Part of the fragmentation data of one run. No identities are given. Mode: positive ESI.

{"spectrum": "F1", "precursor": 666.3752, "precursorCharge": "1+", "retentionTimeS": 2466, "productMz": [621.317, 565.254, 509.191, 453.127, 433.159, 335.181, 279.117, 271.208, 223.054], "rel": [100, 16, 37, 7, 5, 11, 9, 6, 3]}

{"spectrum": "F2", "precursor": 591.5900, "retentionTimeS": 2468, "productMz": [574.523, 573.602, 310.307, 282.269, 265.265], "rel": [5, 15, 100, 66, 3]}

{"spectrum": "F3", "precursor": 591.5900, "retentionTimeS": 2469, "productMz": [574.528, 573.463, 310.257, 293.315, 282.224], "rel": [4, 11, 100, 4, 59]}

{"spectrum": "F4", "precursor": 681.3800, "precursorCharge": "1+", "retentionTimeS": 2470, "productMz": [673.100, 664.559, 663.680, 645.388, 637.560, 636.425, 628.466, 623.386, 622.352, 621.443, 609.426, 608.570, 565.506, 553.103, 552.241, 533.267, 524.288, 440.089, 434.216, 430.842, 398.362, 397.425, 379.338, 363.070, 352.145, 340.326, 311.309, 294.736, 195.001], "rel": [6, 15, 14, 6, 4, 54, 6, 9, 100, 18, 4, 5, 3, 4, 7, 4, 3, 4, 4, 4, 7, 9, 4, 3, 6, 3, 89, 7, 3]}

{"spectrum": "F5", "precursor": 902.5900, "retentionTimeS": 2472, "productMz": [885.817, 885.017, 875.874, 870.562, 864.446, 857.999, 846.634, 842.523, 840.149, 839.438, 798.542, 782.685, 702.768, 690.697, 632.870, 629.430, 621.577, 605.615, 604.493, 603.709, 602.622, 565.001, 563.689, 486.393, 473.410, 384.020, 369.447, 340.226, 311.303, 257.199, 246.277, 201.243], "rel": [10, 11, 4, 5, 8, 6, 6, 4, 4, 6, 6, 7, 16, 3, 13, 4, 7, 4, 3, 100, 7, 4, 6, 6, 6, 4, 4, 4, 18, 5, 3, 4]}

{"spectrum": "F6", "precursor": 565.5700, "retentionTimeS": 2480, "productMz": [558.875, 516.022, 509.191, 459.946, 453.129, 377.094, 336.228, 335.180, 310.311, 299.307, 279.118, 271.210, 223.055, 215.144, 200.941, 195.122], "rel": [7, 6, 100, 7, 29, 15, 7, 19, 10, 9, 55, 29, 25, 23, 6, 6]}

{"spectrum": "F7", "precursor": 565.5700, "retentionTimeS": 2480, "productMz": [547.639, 510.229, 509.221, 453.251, 335.197, 310.374, 284.287, 282.285, 279.168, 271.248, 241.218, 215.194], "rel": [3, 5, 100, 5, 16, 3, 28, 43, 4, 8, 5, 4]}

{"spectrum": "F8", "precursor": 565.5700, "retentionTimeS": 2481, "productMz": [547.497, 510.267, 509.211, 453.124, 335.186, 284.300, 282.279, 281.264, 279.176, 271.236, 241.234, 215.163], "rel": [3, 5, 100, 10, 14, 30, 50, 3, 6, 10, 4, 6]}

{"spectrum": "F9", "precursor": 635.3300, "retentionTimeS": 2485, "productMz": [635.332, 579.270, 523.207, 467.144, 417.163, 361.100, 335.181, 279.117, 271.209, 241.198, 223.054, 219.177, 215.145, 213.166, 163.113, 159.082], "rel": [41, 98, 100, 29, 7, 15, 22, 18, 26, 14, 5, 73, 10, 3, 21, 3]}

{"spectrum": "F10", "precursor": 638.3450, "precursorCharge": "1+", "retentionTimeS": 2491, "productMz": [582.252, 581.249, 526.188, 525.183, 394.093, 393.091, 337.027], "rel": [100, 14, 28, 8, 7, 10, 5]}

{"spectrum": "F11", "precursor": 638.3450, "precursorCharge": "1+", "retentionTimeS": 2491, "productMz": [621.376, 582.288, 581.329, 526.243], "rel": [44, 100, 16, 3]}

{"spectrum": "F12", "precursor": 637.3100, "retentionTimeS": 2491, "productMz": [637.311, 581.249, 525.185, 393.091], "rel": [33, 100, 22, 7]}

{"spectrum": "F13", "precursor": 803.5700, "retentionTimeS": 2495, "productMz": [786.514, 785.660, 784.550, 747.484, 730.538, 729.551, 674.448, 648.484, 597.452, 561.442, 504.092, 221.041, 220.123, 219.102, 204.140, 203.151], "rel": [44, 17, 6, 6, 13, 6, 4, 7, 3, 7, 4, 18, 85, 100, 3, 5]}

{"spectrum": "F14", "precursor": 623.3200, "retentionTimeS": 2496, "productMz": [567.304, 566.328, 565.355, 511.236, 510.254, 509.243, 455.240, 454.168, 453.189, 435.197, 434.189, 433.192, 417.167, 378.113, 377.178, 352.232, 351.206, 337.201, 336.203, 335.160, 321.072, 296.107, 295.121, 280.142, 279.072, 273.332, 272.217, 271.171, 242.182, 239.025, 215.114], "rel": [80, 35, 4, 32, 31, 5, 4, 8, 4, 25, 100, 66, 20, 12, 11, 7, 5, 7, 7, 5, 5, 5, 5, 6, 5, 4, 9, 8, 5, 4, 4]}

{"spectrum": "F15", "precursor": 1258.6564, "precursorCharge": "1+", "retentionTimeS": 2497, "productMz": [1240.924, 1223.485, 1139.902, 1016.500, 926.884, 853.620, 679.226, 660.155], "rel": [50, 77, 100, 22, 49, 91, 41, 34]}

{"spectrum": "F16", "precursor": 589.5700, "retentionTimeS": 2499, "productMz": [572.468, 571.561, 554.646, 534.258, 533.316, 529.555, 519.344, 501.525, 473.552, 460.531, 457.519, 398.453, 371.345, 333.341, 311.329, 310.282, 308.341, 293.338, 280.965, 280.196, 275.164, 263.257, 245.275, 184.195, 167.177, 163.122], "rel": [19, 46, 6, 4, 8, 3, 3, 4, 7, 9, 5, 3, 5, 4, 4, 58, 10, 10, 9, 100, 6, 11, 12, 4, 3, 4]}

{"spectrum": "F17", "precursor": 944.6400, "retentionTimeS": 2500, "productMz": [933.270, 927.672, 926.659, 908.848, 900.860, 894.603, 889.529, 888.544, 884.219, 881.656, 866.410, 846.714, 829.361, 790.266, 789.297, 772.692, 738.460, 726.292, 686.820, 683.212, 674.324, 670.582, 669.273, 663.257, 635.486, 626.440, 621.343, 570.274, 544.347, 528.349, 525.354, 523.688, 463.103, 387.267, 334.245, 311.300], "rel": [64, 22, 42, 43, 60, 37, 66, 100, 26, 80, 27, 35, 25, 70, 60, 54, 91, 55, 25, 32, 35, 57, 41, 49, 88, 21, 29, 27, 21, 54, 52, 39, 28, 42, 34, 43]}

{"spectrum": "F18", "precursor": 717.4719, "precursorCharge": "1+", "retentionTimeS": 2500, "productMz": [677.194, 520.499, 504.664, 487.978, 467.746, 464.888, 445.277, 420.701, 409.290, 282.108, 220.182, 192.148, 191.144, 184.075, 177.782, 135.082], "rel": [5, 5, 4, 5, 4, 5, 5, 5, 6, 6, 6, 6, 23, 100, 4, 7]}

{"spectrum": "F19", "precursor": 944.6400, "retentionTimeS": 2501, "productMz": [927.558, 926.585, 919.853, 914.859, 912.698, 911.429, 909.239, 908.587, 888.597, 887.409, 870.724, 864.990, 830.504, 829.652, 802.679, 764.481, 750.692, 746.497, 736.366, 717.644, 708.703, 661.989, 646.999, 640.389, 635.597, 634.530, 633.369, 623.556, 570.346, 540.292, 535.373, 428.399, 425.400, 403.249, 295.198, 255.297], "rel": [50, 71, 22, 10, 29, 10, 8, 15, 100, 7, 21, 19, 16, 5, 14, 6, 22, 15, 8, 8, 13, 9, 6, 9, 36, 10, 7, 7, 7, 7, 8, 9, 6, 8, 11, 13]}

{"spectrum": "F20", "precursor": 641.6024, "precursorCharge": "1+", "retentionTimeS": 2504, "productMz": [630.385, 626.074, 625.295, 624.441, 623.444, 606.631, 605.314, 600.329, 595.865, 592.318, 586.343, 585.336, 584.388, 577.519, 568.504, 566.490, 561.400, 560.244, 557.543, 542.487, 512.320, 506.282, 494.101, 484.365, 460.922, 452.277, 435.271, 434.259, 407.435, 392.032, 360.040, 340.142, 337.870, 283.238, 267.274, 219.165], "rel": [12, 13, 31, 100, 57, 24, 17, 11, 10, 16, 84, 80, 18, 11, 10, 14, 11, 14, 9, 10, 16, 17, 17, 18, 27, 40, 31, 11, 13, 12, 15, 12, 13, 20, 12, 14]}

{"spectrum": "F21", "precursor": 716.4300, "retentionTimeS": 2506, "productMz": [699.520, 698.632, 681.469, 660.308, 642.589, 604.420, 603.767, 575.611, 560.417, 553.563, 548.238, 547.459, 546.327, 508.430, 498.604, 497.896, 493.178, 452.261, 441.329, 410.176, 325.312, 285.217, 262.142, 220.242, 219.230, 207.088, 204.132, 191.223], "rel": [23, 13, 3, 70, 4, 22, 6, 31, 5, 4, 40, 12, 3, 10, 5, 4, 5, 3, 3, 100, 3, 6, 4, 9, 10, 52, 6, 9]}

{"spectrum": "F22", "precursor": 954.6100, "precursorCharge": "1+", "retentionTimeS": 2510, "productMz": [949.236, 945.596, 943.214, 937.686, 936.469, 918.607, 905.349, 895.930, 891.677, 884.182, 864.209, 859.340, 823.665, 808.885, 771.073, 753.589, 735.603, 728.251, 726.448, 698.940, 696.755, 649.565, 645.597, 579.560, 538.079, 531.500, 529.102, 481.276, 460.832, 442.386, 412.342, 401.124, 373.754, 340.139, 241.231, 221.189], "rel": [14, 45, 15, 100, 25, 26, 16, 17, 17, 17, 19, 15, 12, 21, 13, 17, 25, 10, 26, 23, 29, 13, 34, 11, 22, 17, 35, 21, 38, 17, 16, 16, 14, 17, 10, 29]}

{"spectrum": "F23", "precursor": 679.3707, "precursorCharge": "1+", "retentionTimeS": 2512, "productMz": [661.729, 651.576, 643.553, 636.857, 634.394, 623.394, 619.468, 591.635, 587.431, 559.532, 546.683, 537.634, 533.438, 505.197, 491.409, 461.463, 451.358, 435.178, 379.454, 355.223, 354.363, 327.195, 325.237, 311.292, 295.296, 265.311, 245.227, 233.187, 219.103, 184.094, 141.010], "rel": [100, 14, 16, 22, 7, 27, 18, 9, 19, 12, 15, 24, 12, 24, 12, 8, 29, 16, 7, 6, 13, 34, 13, 21, 13, 22, 33, 17, 21, 12, 12]}

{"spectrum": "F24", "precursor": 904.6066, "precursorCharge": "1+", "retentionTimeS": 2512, "productMz": [898.057, 896.116, 887.890, 886.556, 874.479, 869.608, 859.455, 858.586, 844.773, 831.444, 771.804, 742.708, 737.961, 727.703, 704.499, 672.697, 645.686, 624.423, 623.376, 621.278, 607.591, 605.603, 604.675, 603.990, 594.767, 583.280, 537.006, 507.598, 500.475, 371.336, 351.210, 348.844, 311.329, 301.291, 257.245, 240.254], "rel": [17, 20, 100, 52, 13, 5, 8, 25, 6, 11, 13, 5, 12, 11, 14, 6, 8, 8, 32, 15, 6, 73, 35, 20, 32, 11, 4, 11, 9, 7, 10, 26, 9, 6, 9, 5]}

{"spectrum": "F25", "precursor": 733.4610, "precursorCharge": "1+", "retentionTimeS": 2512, "productMz": [698.431, 191.145, 185.079, 184.075, 135.083], "rel": [3, 10, 12, 100, 4]}

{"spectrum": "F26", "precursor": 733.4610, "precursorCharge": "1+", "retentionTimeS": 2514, "productMz": [716.470, 703.572, 698.490, 677.508, 673.825, 660.447, 604.390, 483.220, 424.392, 423.337, 207.166, 185.074, 184.042], "rel": [100, 4, 26, 5, 4, 46, 70, 8, 6, 4, 5, 4, 25]}

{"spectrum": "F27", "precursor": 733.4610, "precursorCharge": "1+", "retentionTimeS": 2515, "productMz": [717.595, 716.489, 715.536, 698.562, 661.767, 660.400, 604.276, 510.448, 454.229, 424.285, 398.237, 191.212, 184.000], "rel": [5, 100, 12, 31, 3, 63, 69, 4, 11, 3, 6, 5, 24]}

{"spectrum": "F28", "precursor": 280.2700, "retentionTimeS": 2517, "productMz": [280.267, 263.240, 245.229, 221.229, 198.187, 189.166, 184.172, 179.181, 175.150, 170.156, 165.166, 163.150, 161.134, 156.140, 151.150, 149.134, 147.118, 142.124, 137.134, 135.118, 133.103, 128.108, 123.118, 121.103, 114.093, 111.118, 109.102, 100.077, 97.102, 95.087], "rel": [100, 53, 33, 3, 3, 2, 3, 5, 3, 3, 5, 4, 3, 3, 4, 4, 3, 4, 4, 3, 2, 5, 5, 3, 4, 2, 6, 2, 3, 6]}

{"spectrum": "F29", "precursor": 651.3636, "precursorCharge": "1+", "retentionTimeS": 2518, "productMz": [651.365, 595.302, 539.239, 353.191, 297.129, 243.117, 241.065, 165.033], "rel": [100, 95, 18, 87, 9, 3, 5, 12]}

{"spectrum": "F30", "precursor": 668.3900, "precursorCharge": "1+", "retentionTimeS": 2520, "productMz": [623.323, 622.320, 567.263, 528.206, 511.196, 510.194, 509.196, 455.135, 454.131, 435.164, 434.161, 433.160, 354.195, 353.191, 336.185, 311.298, 298.132, 297.129, 281.122, 280.121, 279.117, 272.212, 271.208, 241.065, 224.058, 223.054, 215.146, 195.038, 165.033], "rel": [100, 10, 5, 3, 33, 20, 4, 10, 9, 11, 15, 6, 11, 10, 3, 7, 4, 5, 6, 9, 7, 4, 3, 6, 5, 9, 4, 3, 10]}

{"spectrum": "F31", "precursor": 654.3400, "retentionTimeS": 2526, "productMz": [637.461, 598.322, 597.378, 311.285], "rel": [100, 6, 15, 25]}

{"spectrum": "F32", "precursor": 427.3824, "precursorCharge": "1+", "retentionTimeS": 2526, "productMz": [355.291, 334.091, 301.170, 301.031, 295.091, 229.003, 215.919, 196.866, 133.101, 133.095, 123.118, 111.082, 109.102, 97.102], "rel": [89, 80, 71, 78, 70, 85, 83, 71, 79, 74, 100, 69, 87, 84]}

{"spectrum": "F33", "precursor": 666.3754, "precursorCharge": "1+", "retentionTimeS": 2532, "productMz": [621.316, 565.253, 509.190, 453.127, 433.158, 335.180, 279.117, 271.208, 223.054], "rel": [100, 18, 38, 6, 4, 12, 8, 7, 3]}

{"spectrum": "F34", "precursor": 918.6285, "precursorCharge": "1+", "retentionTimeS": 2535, "productMz": [901.712, 900.722, 637.409, 622.216, 621.321, 581.407, 565.376, 510.168, 311.279], "rel": [6, 4, 59, 8, 100, 13, 4, 4, 11]}

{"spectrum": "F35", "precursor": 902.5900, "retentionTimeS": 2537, "productMz": [885.844, 867.871, 857.542, 843.806, 831.913, 828.983, 825.298, 822.642, 782.649, 733.909, 718.130, 655.363, 638.382, 631.545, 625.483, 621.440, 619.484, 618.553, 614.719, 604.523, 603.566, 597.215, 592.406, 565.435, 311.365], "rel": [29, 14, 7, 9, 3, 6, 7, 3, 7, 8, 4, 5, 5, 14, 7, 17, 6, 6, 6, 24, 100, 4, 7, 7, 3]}

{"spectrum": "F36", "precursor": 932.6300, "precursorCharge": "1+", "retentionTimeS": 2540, "productMz": [932.633, 915.643, 914.655, 869.746, 859.629, 818.095, 804.485, 798.656, 795.343, 738.955, 726.682, 714.770, 709.361, 705.547, 682.457, 668.838, 661.964, 648.247, 639.382, 633.714, 623.611, 622.218, 621.443, 604.815, 564.307, 554.350, 551.577, 546.373, 499.553, 433.358], "rel": [100, 99, 25, 18, 11, 12, 22, 7, 7, 8, 11, 23, 29, 12, 20, 4, 8, 11, 14, 22, 11, 9, 82, 7, 10, 12, 8, 7, 4, 11]}

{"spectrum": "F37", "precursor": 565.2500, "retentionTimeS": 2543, "productMz": [509.180, 453.110, 335.115, 284.300, 282.252, 279.034, 271.230, 241.145, 215.144], "rel": [100, 7, 15, 3, 4, 6, 11, 4, 5]}

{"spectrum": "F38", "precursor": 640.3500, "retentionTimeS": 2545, "productMz": [586.243, 584.258, 583.255, 558.502, 528.193, 527.192, 434.159, 433.156, 419.373, 388.198, 387.195, 331.135, 321.028, 311.300, 310.320, 302.126, 133.088], "rel": [3, 100, 29, 3, 10, 7, 14, 9, 3, 12, 6, 6, 3, 13, 3, 3, 5]}

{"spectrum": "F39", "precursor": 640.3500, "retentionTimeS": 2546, "productMz": [623.398, 622.295, 605.609, 585.328, 584.307, 583.246, 581.896, 577.591, 557.387, 528.238, 434.248, 433.182, 388.231, 387.039, 384.015, 339.242, 312.326, 311.328], "rel": [95, 10, 8, 4, 100, 42, 3, 3, 3, 5, 13, 9, 4, 4, 3, 4, 4, 5]}

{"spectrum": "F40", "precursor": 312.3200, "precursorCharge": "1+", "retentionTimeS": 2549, "productMz": [295.257, 294.260, 277.258, 276.272, 275.283, 242.236], "rel": [100, 29, 50, 15, 5, 4]}

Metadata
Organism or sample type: Mus musculus
Mass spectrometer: LTQ Orbitrap Velos
Study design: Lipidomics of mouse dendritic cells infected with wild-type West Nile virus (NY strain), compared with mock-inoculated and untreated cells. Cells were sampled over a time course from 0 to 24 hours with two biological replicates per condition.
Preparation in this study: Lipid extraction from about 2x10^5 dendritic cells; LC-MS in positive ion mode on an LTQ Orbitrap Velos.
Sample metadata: material: dendritic cells; method: lipidomics, positive mode, LTQ Orbitrap Velos; time: 0 h; treatment: untreated
Study: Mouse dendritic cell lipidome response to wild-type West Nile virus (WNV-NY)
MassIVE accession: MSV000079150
